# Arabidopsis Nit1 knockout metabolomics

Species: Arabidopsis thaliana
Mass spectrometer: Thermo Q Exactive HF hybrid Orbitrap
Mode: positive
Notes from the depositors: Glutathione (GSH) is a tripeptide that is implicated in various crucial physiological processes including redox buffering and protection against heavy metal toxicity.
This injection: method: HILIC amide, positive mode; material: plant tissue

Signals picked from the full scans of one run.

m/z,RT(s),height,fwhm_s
88.052,520,1.3e6,2
163.071,520,4.4e6,2
218.114,520,2.9e6,4
475.177,520,2.8e6,4
280.114,520,1.4e6,3
279.101,521,3.1e6,3
171.076,521,2.9e6,2
145.884,521,2.8e6,2
153.092,521,2.0e6,2
105.074,521,1.7e6,2
149.058,521,7.8e6,2
124.039,521,5.9e6,4
282.119,521,4.7e6,8
130.044,521,4.1e6,3
150.286,521,2.9e6,2
85.029,521,2.7e6,2
425.204,521,2.5e6,5
145.145,521,2.5e6,3
148.557,521,2.4e6,2
87.063,521,2.4e6,3
131.047,521,2.3e6,2
147.565,521,2.2e6,2
150.073,521,1.9e6,2
293.117,521,1.8e6,3
352.118,521,1.6e6,2
86.057,521,1.3e6,2
220.082,522,6.1e6,3
131.034,522,4.3e6,2
130.056,522,3.2e6,3
231.145,522,1.9e6,3
130.077,522,1.2e6,3
162.076,523,7.6e6,9
280.085,523,6.9e6,3
180.087,523,3.8e6,10
228.171,523,3.4e6,3
305.135,523,2.4e6,3
293.135,523,1.7e6,3
296.134,523,1.6e6,5
322.143,523,1.5e6,2
277.103,523,1.4e6,2
368.734,523,1.3e6,3
219.098,523,1.3e6,3
116.071,523,8.0e6,4
177.100,523,7.3e6,3
214.059,523,6.1e6,3
70.065,523,5.6e6,3
115.087,523,5.3e6,3
229.130,523,5.1e6,5
172.145,523,4.5e6,2
114.055,523,4.0e6,3
133.097,523,3.6e6,3
198.085,523,3.4e6,3
130.098,523,2.3e6,3
185.165,523,2.2e6,2
160.074,523,2.1e6,3
218.066,523,2.1e6,3
158.093,523,1.9e6,3
441.155,523,1.6e6,3
201.160,523,1.6e6,1
141.066,523,1.4e6,2
86.060,523,1.2e6,2
74.097,523,2.3e6,7
98.060,523,1.3e6,6
373.183,523,1.2e6,3
232.202,524,7.1e6,2
321.177,524,6.6e6,3
142.098,524,2.5e6,2
288.203,524,2.3e6,2
256.130,524,1.6e6,5
247.177,524,1.5e6,3
280.144,524,4.0e6,3
315.101,524,2.1e6,4
302.135,524,1.2e6,5
163.133,525,2.6e6,7
261.156,525,1.5e6,3
147.149,525,1.4e6,3
194.154,525,1.2e6,9
301.170,525,6.5e6,3
275.172,525,3.8e6,3
88.076,525,6.9e6,14
202.166,525,5.1e6,2
189.173,525,4.1e6,2
164.092,525,4.0e6,3
124.087,525,3.0e6,3
277.140,525,2.3e6,3
132.048,525,2.3e6,14
391.159,525,1.9e6,3
230.114,525,1.3e6,2
74.060,525,1.2e6,7
100.076,526,1.1e7,4
198.053,526,1.7e6,3
158.027,526,5.0e6,5
198.097,526,2.2e6,4
141.000,526,2.2e6,5
431.119,526,1.9e6,2
234.097,526,1.6e6,2
389.156,526,1.2e6,2
309.130,527,5.5e6,2
252.108,527,4.3e6,4
221.113,527,2.7e6,2
280.103,527,1.3e6,1
259.213,527,1.3e6,3
204.148,527,2.2e6,2
132.982,528,5.6e6,4
129.313,528,5.6e6,4
476.308,528,1.6e6,3
129.877,528,1.5e6,3
132.400,528,1.4e6,6
577.469,529,1.7e6,2
524.521,529,8.8e6,3
97.076,529,7.2e6,7
130.718,529,6.4e6,2
131.542,529,6.2e6,2
115.100,529,3.7e6,5
324.247,529,1.0e7,7
131.544,529,6.0e6,4
130.716,529,5.9e6,4
73.064,529,2.1e6,5
288.129,529,1.9e6,3
132.984,530,5.6e6,3
360.150,530,5.0e6,6
129.315,530,5.0e6,7
297.228,530,2.5e6,7
246.061,531,3.4e6,3
173.021,531,3.9e6,3
73.084,531,1.5e6,6
204.148,532,2.6e6,2
263.034,532,1.7e6,2
98.984,532,1.7e6,4
131.141,532,5.1e6,5
162.076,532,4.7e6,6
261.251,532,1.9e6,7
394.128,532,1.7e6,2
145.050,532,1.4e6,13
348.071,533,1.1e7,4
116.071,533,3.7e6,9
217.082,533,1.6e6,2
248.208,533,1.6e6,4
180.087,534,4.8e6,5
118.065,534,2.1e6,31
202.126,534,1.7e6,31
100.076,534,6.9e6,3
74.097,534,2.2e6,12
130.719,534,2.0e6,2
328.211,535,2.0e6,2
263.034,535,1.4e6,3
336.096,535,1.3e6,2
449.192,535,1.2e6,2
301.115,535,3.7e6,3
287.135,535,1.5e6,3
289.151,536,3.7e6,4
141.001,536,1.8e6,14
98.060,536,1.5e6,9
170.093,536,4.4e6,3
244.202,536,3.0e6,3
217.155,536,2.4e6,3
172.072,536,1.9e6,4
206.012,536,1.4e6,3
151.626,536,1.4e6,3
166.071,536,1.3e6,3
337.124,537,1.1e7,2
88.076,537,7.0e6,27
198.089,537,6.2e6,4
161.140,537,4.6e6,3
72.081,537,4.3e6,2
176.103,537,3.5e6,3
277.187,537,2.4e6,4
132.048,537,1.9e6,17
256.129,537,1.8e6,4
148.080,537,1.7e6,3
159.077,537,1.3e6,3
233.161,537,1.3e6,4
170.058,537,7.9e6,3
156.042,537,2.7e6,3
353.156,537,2.0e6,3
77.021,537,1.5e6,3
615.175,537,1.3e6,2
212.105,537,9.4e6,4
314.195,537,6.8e6,4
286.113,537,3.9e6,3
129.037,537,1.5e6,12
491.158,538,3.9e6,3
251.070,538,2.9e6,3
353.124,538,7.0e6,3
339.108,538,5.4e6,4
84.045,538,4.8e6,6
231.098,538,3.6e6,4
325.044,539,2.8e6,3
222.029,539,2.7e6,6
381.155,539,2.3e6,6
204.148,539,3.5e6,3
386.217,539,3.0e6,4
184.761,540,1.7e6,5
183.389,540,1.7e6,3
258.145,540,1.1e7,4
266.124,540,1.3e6,3
245.090,540,1.2e6,2
61.022,541,1.5e6,3
100.076,541,7.7e6,6
158.027,541,4.9e6,11
187.071,541,3.5e6,2
187.161,541,2.1e6,7
181.061,541,2.0e6,5
188.151,542,8.8e6,2
206.055,542,2.4e6,6
104.107,542,1.6e6,6
183.387,542,1.5e6,4
184.764,542,1.5e6,5
184.052,542,1.4e6,6
184.097,542,1.2e6,4
550.206,542,4.6e6,2
360.150,542,3.8e6,3
91.783,542,3.0e6,5
91.785,542,2.0e6,4
100.076,542,6.3e6,2
125.000,543,5.5e6,7
202.192,543,5.0e6,6
492.196,543,4.4e6,4
233.161,543,4.1e6,2
187.144,543,1.5e6,3
166.071,543,1.5e6,2
385.256,543,1.4e6,3
185.071,543,5.1e6,7
86.096,543,2.9e6,7
181.058,543,2.1e6,2
187.165,543,2.0e6,2
206.152,544,7.3e6,4
91.058,544,5.2e6,4
136.057,544,3.1e6,4
119.053,544,2.9e6,4
205.082,544,8.4e6,9
219.171,544,5.2e6,2
323.109,544,4.6e6,2
219.098,544,3.6e6,8
236.647,544,3.4e6,2
261.054,544,2.2e6,2
309.157,544,1.9e6,6
338.109,544,1.7e6,2
249.108,544,1.6e6,4
157.061,544,1.4e6,3
425.177,544,1.3e6,3
289.151,545,5.9e6,2
77.282,545,4.3e6,6
309.146,545,3.6e6,5
274.112,545,1.4e6,2
279.101,545,1.4e6,4
70.029,545,1.4e6,4
287.135,545,2.3e6,2
233.655,546,2.4e6,2
346.173,546,2.2e6,2
170.093,546,2.0e6,2
365.167,546,1.5e6,3
476.161,546,1.3e6,3
171.149,546,1.2e6,2
98.984,546,7.6e6,4
133.061,546,5.9e6,13
166.071,546,2.8e6,3
312.137,546,1.6e6,4
162.076,546,2.4e6,3
180.087,546,2.3e6,3
242.077,547,1.9e6,4
132.982,547,1.5e6,3
273.108,547,1.0e7,6
77.281,547,7.0e6,6
225.087,547,2.4e6,2
260.197,547,2.4e6,3
130.717,547,2.1e6,2
339.140,547,1.5e6,2
72.081,548,8.2e6,3
66.068,548,5.5e6,3
163.071,548,3.7e6,3
359.228,548,3.2e6,2
60.056,548,3.0e6,3
131.543,548,2.0e6,2
97.076,548,2.0e6,3
142.027,548,7.2e6,5
343.234,548,4.7e6,2
172.121,548,4.5e6,3
168.990,548,1.6e6,5
129.314,548,1.4e6,3
321.177,548,3.0e6,2
258.145,548,2.6e6,2
199.189,549,1.4e6,30
220.082,549,7.1e6,9
176.141,549,2.8e6,2
276.119,549,2.1e6,2
337.161,549,1.9e6,2
358.211,549,3.2e6,2
344.135,549,2.0e6,2
270.100,549,1.9e6,2
252.108,550,6.0e6,3
190.132,550,4.6e6,2
258.156,550,3.2e6,3
372.201,550,2.0e6,2
188.151,550,1.4e6,3
128.071,550,7.1e6,5
360.150,550,3.4e6,3
204.087,550,1.3e6,6
186.019,550,1.2e6,3
84.081,551,5.8e6,3
192.377,551,1.7e6,2
186.023,551,1.6e6,2
184.028,551,1.6e6,3
144.138,551,1.3e6,3
160.591,551,1.9e6,2
188.444,551,1.4e6,2
233.161,552,2.5e6,5
194.154,552,1.4e6,12
238.092,552,4.6e6,8
244.166,552,4.3e6,2
205.155,552,1.8e6,2
61.544,552,1.6e6,2
247.178,552,1.4e6,2
100.076,553,7.2e6,11
250.092,553,1.1e7,4
259.093,553,9.8e6,3
177.087,553,9.5e6,3
293.098,553,5.9e6,4
434.187,553,4.7e6,2
263.088,553,4.1e6,4
256.129,553,3.4e6,14
410.167,553,2.4e6,2
184.064,553,2.0e6,6
284.080,553,1.8e6,2
231.098,553,1.7e6,4
380.113,553,1.7e6,2
211.071,553,1.4e6,4
550.198,553,1.4e6,2
232.082,553,1.3e6,4
73.777,553,1.2e6,6
204.098,554,1.5e6,2
260.172,555,4.9e6,2
235.093,555,2.9e6,3
331.150,555,2.0e6,4
100.076,555,6.9e6,2
184.083,555,1.3e6,6
288.119,555,1.3e6,5
130.086,555,6.4e6,3
247.140,555,2.8e6,4
344.195,555,1.9e6,2
522.203,556,2.1e6,2
246.157,556,1.9e6,2
84.045,556,3.8e6,4
292.169,556,3.6e6,2
277.151,556,1.6e6,3
395.130,557,6.2e6,2
338.156,557,4.2e6,4
118.086,557,2.8e6,12
431.262,557,1.9e6,2
184.083,557,1.5e6,3
263.172,557,7.8e6,3
290.099,557,2.4e6,2
61.040,557,2.5e6,33
257.197,557,1.3e6,3
76.039,557,1.3e6,7
278.154,558,1.2e6,3
165.074,558,7.8e6,3
100.076,558,7.4e6,15
84.045,558,6.3e6,3
74.060,558,5.3e6,4
347.140,558,2.9e6,3
166.672,558,1.8e6,3
161.536,558,1.6e6,3
327.141,559,5.4e6,2
74.024,559,4.7e6,3
492.193,559,2.4e6,3
165.071,559,2.4e6,3
164.653,559,1.7e6,3
475.166,559,1.2e6,2
83.060,559,1.2e6,4
157.074,559,6.0e6,3
95.060,559,1.7e6,4
111.055,560,2.5e6,3
147.067,560,2.1e6,3
93.045,560,1.3e6,3
232.120,560,1.3e6,4
170.093,560,5.3e6,2
141.001,560,2.0e6,10
72.081,561,4.8e6,4
248.197,561,4.5e6,2
277.151,561,2.6e6,1
147.124,561,1.7e6,1
293.182,561,1.6e6,2
127.098,561,1.5e6,1
358.185,561,9.8e6,12
114.103,561,4.1e6,13
175.101,561,3.7e6,3
175.160,562,9.0e6,2
175.098,562,5.3e6,5
60.056,562,2.0e6,2
87.079,562,1.5e6,6
178.126,562,1.5e6,8
360.150,562,7.2e6,4
172.321,562,5.9e6,6
177.985,562,5.8e6,6
174.484,562,5.1e6,3
175.757,562,5.0e6,3
87.306,562,3.5e6,5
87.307,562,2.8e6,4
871.566,562,2.7e6,3
